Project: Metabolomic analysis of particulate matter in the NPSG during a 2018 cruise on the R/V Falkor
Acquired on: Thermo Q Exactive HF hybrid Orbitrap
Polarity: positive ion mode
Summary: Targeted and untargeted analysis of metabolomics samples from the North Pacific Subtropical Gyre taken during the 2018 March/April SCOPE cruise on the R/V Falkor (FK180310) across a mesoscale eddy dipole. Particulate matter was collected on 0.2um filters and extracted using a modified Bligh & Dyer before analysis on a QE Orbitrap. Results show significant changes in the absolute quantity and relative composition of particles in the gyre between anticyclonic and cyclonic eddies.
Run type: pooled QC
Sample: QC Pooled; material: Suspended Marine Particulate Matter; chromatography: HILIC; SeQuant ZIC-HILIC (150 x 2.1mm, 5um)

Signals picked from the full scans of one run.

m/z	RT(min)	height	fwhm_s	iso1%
202.108	15.52	3.8e4	46	-
332.171	15.53	4.1e4	12	-
223.097	15.53	3.9e4	14	-
140.079	15.53	3.8e4	7	-
184.105	15.53	3.7e4	36	-
216.123	15.53	3.3e4	14	-
62.982	15.53	3.3e4	15	-
229.107	15.55	4.5e4	29	-
313.165	15.55	3.9e4	70	-
179.997	15.55	3.4e4	10	-
185.154	15.56	5.0e4	291	-
397.972	15.56	4.6e4	5	-
121.966	15.56	3.5e4	15	-
316.176	15.58	5.5e4	308	-
125.987	15.58	3.3e4	25	-
218.139	15.60	7.0e4	330	-
154.005	15.60	4.6e4	61	-
226.144	15.60	4.2e4	17	-
160.097	15.60	4.1e4	19	-
220.118	15.60	3.7e4	5	-
360.238	15.60	3.6e4	4	-
94.546	15.61	2.4e5	11	-
153.128	15.61	4.6e4	80	-
91.030	15.61	4.2e4	27	-
95.546	15.61	3.6e4	8	-
272.149	15.61	3.5e4	7	-
254.999	15.61	3.3e4	10	-
501.914	15.61	3.2e4	11	-
175.112	15.63	3.9e4	16	-
231.116	15.66	4.2e4	16	-
253.180	15.66	3.9e4	55	-
181.048	15.67	7.2e4	100	-
237.112	15.67	3.3e4	8	-
275.149	15.70	3.9e4	15	-
123.008	15.73	2.4e5	4	-
124.004	15.73	2.3e5	4	-
113.071	15.73	2.1e5	4	-
112.087	15.73	2.0e5	4	-
140.082	15.73	1.9e5	4	-
115.087	15.73	1.9e5	4	-
96.958	15.73	1.9e5	4	-
117.103	15.73	1.4e5	4	-
131.082	15.73	1.3e5	4	-
272.970	15.73	1.1e5	7	-
219.990	15.73	8.2e4	11	-
267.977	15.73	6.8e4	40	-
136.087	15.73	5.7e4	7	-
127.098	15.73	5.3e4	7	-
138.066	15.73	5.0e4	24	-
93.022	15.73	4.6e4	39	-
138.055	15.73	4.2e4	16	-
153.102	15.73	4.0e4	12	-
139.087	15.73	3.8e4	35	-
236.953	15.73	3.7e4	11	-
84.045	15.73	3.5e4	6	-
95.050	15.75	8.0e4	15	-
245.139	15.75	4.6e4	130	-
127.112	15.75	3.6e4	5	-
145.935	15.75	3.5e4	14	-
96.089	15.76	3.7e4	12	-
341.196	15.78	5.0e4	179	-
220.118	15.78	3.9e4	36	-
227.417	15.78	3.4e4	29	-
146.081	15.79	8.4e4	315	-
364.233	15.79	8.3e4	235	-
222.149	15.79	5.4e4	82	-
167.143	15.79	4.7e4	137	-
292.139	15.79	4.0e4	54	-
264.181	15.79	3.4e4	9	-
364.197	15.81	5.7e4	187	-
241.155	15.81	5.1e4	155	-
159.016	15.81	5.0e4	55	-
266.160	15.81	5.0e4	260	-
360.238	15.81	3.7e4	7	-
243.207	15.81	3.5e4	8	-
119.069	15.81	3.2e4	8	-
103.087	15.82	2.4e5	4	-
85.077	15.82	2.4e5	5	-
295.191	15.82	4.0e4	26	-
149.133	15.82	3.5e4	27	-
256.264	15.82	3.3e4	20	-
170.068	15.84	2.3e5	25	-
229.107	15.85	3.6e4	9	-
352.233	15.87	3.4e4	17	-
226.108	15.87	3.3e4	27	-
299.149	15.88	5.0e4	47	-
95.546	15.88	4.3e4	5	-
126.092	15.88	3.7e4	11	-
127.112	15.88	3.7e4	10	-
132.965	15.88	3.5e4	26	-
179.074	15.88	3.4e4	12	-
125.986	15.90	3.6e4	14	-
94.547	15.91	2.4e5	24	-
271.191	15.91	3.3e4	14	-
212.212	15.91	3.3e4	6	-
125.020	15.93	4.7e4	65	-
192.102	15.94	5.0e4	91	-
272.186	15.94	3.7e4	24	-
251.164	15.94	3.3e4	6	-
179.143	15.96	4.8e4	23	-
334.223	15.99	5.1e4	129	-
138.055	15.99	4.5e4	16	-
251.128	15.99	4.4e4	181	-
207.102	15.99	3.9e4	6	-
143.107	15.99	3.8e4	36	-
111.067	15.99	3.6e4	10	-
422.238	15.99	3.6e4	9	-
136.022	15.99	3.4e4	7	-
136.087	15.99	3.4e4	11	-
366.213	16.01	4.3e4	36	-
223.097	16.01	3.9e4	19	-
142.086	16.01	3.4e4	9	-
96.056	16.01	3.3e4	16	-
352.197	16.02	5.3e4	293	-
115.557	16.02	4.1e4	27	-
272.150	16.02	4.1e4	46	-
130.098	16.02	3.7e4	16	-
410.239	16.02	3.6e4	18	-
286.165	16.02	3.5e4	10	-
95.050	16.04	7.9e4	17	-
90.056	16.04	4.0e4	36	-
119.069	16.04	3.7e4	8	-
144.052	16.04	3.5e4	23	-
143.154	16.04	3.3e4	7	-
213.099	16.05	6.4e4	148	-
85.065	16.05	6.1e4	86	-
113.097	16.05	5.0e4	145	-
209.154	16.05	4.7e4	145	-
137.060	16.05	4.4e4	55	-
277.199	16.08	4.3e4	26	-
390.212	16.08	4.3e4	75	-
357.191	16.08	3.5e4	11	-
153.102	16.10	4.4e4	34	-
183.033	16.10	3.9e4	50	-
327.181	16.10	3.4e4	15	-
196.097	16.11	4.7e4	21	-
251.164	16.11	3.9e4	26	-
360.238	16.11	3.7e4	68	-
215.164	16.13	9.6e4	249	-
434.239	16.13	3.7e4	12	-
183.138	16.14	4.9e4	418	-
177.091	16.14	4.7e4	111	-
229.107	16.14	4.4e4	41	-
287.149	16.14	4.0e4	29	-
207.138	16.14	3.9e4	47	-
98.097	16.14	3.9e4	11	-
313.165	16.16	4.1e4	17	-
376.197	16.16	4.0e4	8	-
142.048	16.16	3.5e4	11	-
96.089	16.17	3.9e4	20	-
128.107	16.17	3.6e4	8	-
261.134	16.19	4.4e4	38	-
243.159	16.19	3.5e4	22	-
232.191	16.19	3.3e4	31	-
226.021	16.20	1.4e5	399	-
352.981	16.20	5.4e4	182	-
153.128	16.20	4.3e4	51	-
90.056	16.20	3.9e4	6	-
106.066	16.20	3.8e4	20	-
167.071	16.20	3.7e4	23	-
163.133	16.20	3.5e4	7	-
335.189	16.20	3.2e4	9	-
95.050	16.22	8.7e4	13	-
100.113	16.22	8.6e4	459	-
350.218	16.22	8.1e4	222	-
232.984	16.22	7.8e4	223	-
147.117	16.22	5.6e4	163	-
294.191	16.22	5.0e4	135	-
112.084	16.22	4.9e4	232	-
225.149	16.22	4.8e4	208	-
418.244	16.22	4.7e4	48	-
104.908	16.22	4.6e4	23	-
279.002	16.22	4.0e4	12	-
160.097	16.22	3.9e4	74	-
259.118	16.22	3.4e4	23	-
300.181	16.22	3.3e4	5	-
249.185	16.22	3.3e4	9	-
267.977	16.22	3.3e4	21	-
420.259	16.23	5.7e4	211	-
147.113	16.23	5.0e4	36	-
297.170	16.23	4.6e4	57	-
256.264	16.23	3.9e4	27	-
98.097	16.23	3.8e4	16	-
83.050	16.23	3.8e4	36	-
207.102	16.23	3.7e4	9	-
501.914	16.23	3.5e4	12	-
136.087	16.23	3.3e4	14	-
142.123	16.25	4.0e4	256	-
117.103	16.25	3.9e4	30	-
247.961	16.25	3.8e4	11	-
275.149	16.25	3.6e4	50	-
228.131	16.25	3.3e4	8	-
227.212	16.26	4.4e4	90	-
107.050	16.26	3.7e4	16	-
111.067	16.26	3.6e4	15	-
224.128	16.28	4.1e4	94	-
138.066	16.28	3.8e4	17	-
145.935	16.28	3.8e4	22	-
264.181	16.29	3.4e4	5	-
292.139	16.31	4.3e4	13	-
143.067	16.32	3.9e4	18	-
325.202	16.32	3.6e4	14	-
131.070	16.34	7.4e4	333	-
84.081	16.34	4.2e4	28	-
404.228	16.34	3.2e4	5	-
95.050	16.35	8.4e4	19	-
285.030	16.35	3.8e4	17	-
183.113	16.35	3.5e4	15	-
131.118	16.37	1.2e5	440	-
196.097	16.37	5.2e4	57	-
220.118	16.37	4.5e4	27	-
167.071	16.37	4.3e4	7	-
304.212	16.37	4.2e4	21	-
202.108	16.37	3.9e4	24	-
285.133	16.37	3.8e4	11	-
309.041	16.37	3.3e4	8	-
110.009	16.37	3.3e4	9	-
273.133	16.39	5.3e4	89	-
231.116	16.39	5.1e4	58	-
135.067	16.39	3.8e4	19	-
273.170	16.39	3.8e4	6	-
436.255	16.40	4.2e4	75	-
149.133	16.40	3.6e4	45	-
397.972	16.40	3.5e4	4	-
242.020	16.42	5.3e4	192	-
352.233	16.42	3.8e4	28	-
183.078	16.43	4.5e4	77	-
280.176	16.43	4.5e4	36	-
315.181	16.43	4.1e4	16	-
140.082	16.45	6.9e4	53	-
332.171	16.45	4.1e4	60	-
191.107	16.45	3.6e4	38	-
136.087	16.45	3.5e4	6	-
236.953	16.45	3.4e4	15	-
313.165	16.46	4.7e4	5	-
207.102	16.46	4.2e4	7	-
226.108	16.46	3.7e4	10	-
90.056	16.46	3.6e4	21	-
140.015	16.46	3.5e4	23	-
91.030	16.48	4.3e4	11	-
286.165	16.51	4.2e4	23	-
450.270	16.52	3.6e4	7	-
225.124	16.54	3.9e4	13	-
346.186	16.54	3.4e4	7	-
253.180	16.57	4.5e4	52	-
173.117	16.57	3.7e4	30	-
151.148	16.58	5.6e4	338	-
95.546	16.58	5.3e4	23	-
143.067	16.58	4.8e4	172	-
165.128	16.58	4.8e4	133	-
222.149	16.58	4.3e4	151	-
83.086	16.58	3.4e4	9	-
105.066	16.58	3.3e4	20	-
299.186	16.58	3.3e4	11	-
127.112	16.60	4.3e4	67	-
325.202	16.60	3.8e4	16	-
390.249	16.60	3.4e4	12	-
107.050	16.60	3.4e4	12	-
310.311	16.60	3.4e4	6	-
95.050	16.61	8.0e4	8	-
169.050	16.61	8.0e4	221	-
277.199	16.61	4.3e4	22	-
175.112	16.61	4.3e4	89	-
294.155	16.61	3.9e4	28	-
414.981	16.63	4.0e4	41	-
376.197	16.63	3.3e4	9	-
232.118	16.64	3.6e4	31	-
96.089	16.64	3.4e4	7	-
110.009	16.66	4.5e4	238	-
287.149	16.67	3.8e4	8	-
334.223	16.69	4.9e4	77	-
126.092	16.69	3.8e4	73	-
295.191	16.70	3.4e4	5	-
225.124	16.70	3.3e4	9	-
139.087	16.75	3.8e4	15	-
292.139	16.76	3.6e4	15	-
501.914	16.76	3.5e4	27	-
346.186	16.76	3.3e4	8	-
143.154	16.76	3.3e4	18	-
95.050	16.80	7.2e4	10	-
117.103	16.80	3.8e4	29	-
259.118	16.80	3.7e4	7	-
243.207	16.80	3.5e4	34	-
246.134	16.81	5.0e4	389	-
130.098	16.81	4.6e4	45	-
207.138	16.81	3.9e4	15	-
167.071	16.81	3.7e4	11	-
96.089	16.81	3.5e4	15	-
229.107	16.81	3.4e4	16	-
145.935	16.81	3.3e4	20	-
214.144	16.83	4.6e4	93	-
350.181	16.83	4.5e4	135	-
140.107	16.83	3.7e4	23	-
277.200	16.83	3.6e4	25	-
439.995	16.83	3.4e4	8	-
102.067	16.84	3.7e4	11	-
161.133	16.84	3.4e4	8	-
105.954	16.86	4.1e4	29	-
139.087	16.86	3.8e4	11	-
318.155	16.87	4.3e4	19	-
132.965	16.87	4.1e4	15	-
95.050	16.89	6.7e4	7	-
335.190	16.89	4.0e4	6	-
223.097	16.89	4.0e4	36	-
138.066	16.89	3.9e4	20	-
202.108	16.89	3.4e4	9	-
104.908	16.89	3.3e4	38	-
207.102	16.89	3.3e4	24	-
128.107	16.89	3.3e4	9	-
200.042	16.90	1.6e5	341	-
360.202	16.90	3.9e4	18	-
186.961	16.90	3.6e4	11	-
256.264	16.90	3.6e4	19	-
135.067	16.90	3.5e4	5	-
176.122	16.92	5.7e4	34	-
241.004	16.92	3.4e4	7	-
140.015	16.93	4.4e4	66	-
311.186	16.93	4.2e4	44	-
223.021	16.93	3.7e4	5	-
90.056	16.93	3.5e4	11	-
149.082	16.93	3.4e4	10	-
249.185	16.93	3.2e4	20	-
152.039	16.95	4.6e4	15	-
436.255	16.95	3.6e4	22	-
95.049	16.96	6.9e4	4	-
153.128	16.96	3.9e4	32	-
184.105	16.96	3.7e4	15	-
183.033	16.98	3.4e4	57	-
332.170	16.99	4.0e4	46	-
231.123	16.99	3.9e4	64	-
327.180	16.99	3.3e4	9	-
498.951	17.01	3.9e4	9	-
280.176	17.01	3.7e4	29	-
220.118	17.01	3.4e4	15	-
233.981	17.02	9.4e4	260	-
244.191	17.02	5.4e4	252	-
173.081	17.02	4.6e4	209	-
239.964	17.02	3.4e4	6	-
191.107	17.04	4.5e4	15	-
224.037	17.04	4.2e4	36	-
112.051	17.05	5.5e4	419	-
279.159	17.05	3.6e4	9	-
271.190	17.05	3.3e4	10	-
287.149	17.08	3.6e4	48	-
297.170	17.08	3.6e4	17	-
227.018	17.10	1.5e5	395	-
396.970	17.10	6.8e4	276	-
102.067	17.10	5.1e4	20	-
278.212	17.10	4.6e4	209	-
106.038	17.10	3.5e4	13	-
192.138	17.10	3.3e4	12	-
143.107	17.11	4.1e4	61	-
284.988	17.15	1.0e5	319	-
325.202	17.15	3.9e4	17	-
95.546	17.15	3.9e4	16	-
207.138	17.15	3.8e4	5	-
501.914	17.15	3.6e4	23	-
98.097	17.15	3.6e4	11	-
90.056	17.15	3.3e4	14	-
328.978	17.16	7.0e4	301	-
138.066	17.16	3.8e4	8	-
117.103	17.22	3.2e4	5	-
173.117	17.25	3.9e4	36	-
144.052	17.27	3.6e4	59	-
125.020	17.28	4.8e4	55	-
212.212	17.28	3.4e4	24	-
149.133	17.30	4.3e4	19	-
153.128	17.30	4.0e4	34	-
243.207	17.30	3.3e4	7	-
127.112	17.30	3.2e4	5	-
112.062	17.31	6.4e4	17	-
320.171	17.31	5.6e4	324	-
247.961	17.31	5.2e4	180	-
496.918	17.31	4.9e4	182	-
242.139	17.31	4.3e4	66	-
277.199	17.31	4.1e4	22	-
231.123	17.31	4.1e4	75	-
232.118	17.31	3.7e4	13	-
158.015	17.33	1.9e5	343	-
128.020	17.33	5.3e4	45	-
111.067	17.33	4.3e4	46	-
216.124	17.33	3.9e4	9	-
175.112	17.33	3.9e4	16	-
114.956	17.33	3.7e4	7	-
498.951	17.33	3.4e4	16	-
335.189	17.33	3.3e4	9	-
167.143	17.34	3.8e4	10	-
261.134	17.34	3.4e4	14	-
313.165	17.37	3.9e4	16	-
360.238	17.37	3.3e4	20	-
184.075	17.39	5.9e4	203	-
115.557	17.39	4.0e4	18	-
91.030	17.39	3.6e4	19	-
163.133	17.39	3.4e4	16	-
105.066	17.39	3.2e4	9	-
292.139	17.40	3.9e4	38	-
227.212	17.40	3.7e4	16	-
201.002	17.40	3.4e4	15	-
257.933	17.42	4.9e4	18	-
84.045	17.42	4.0e4	9	-
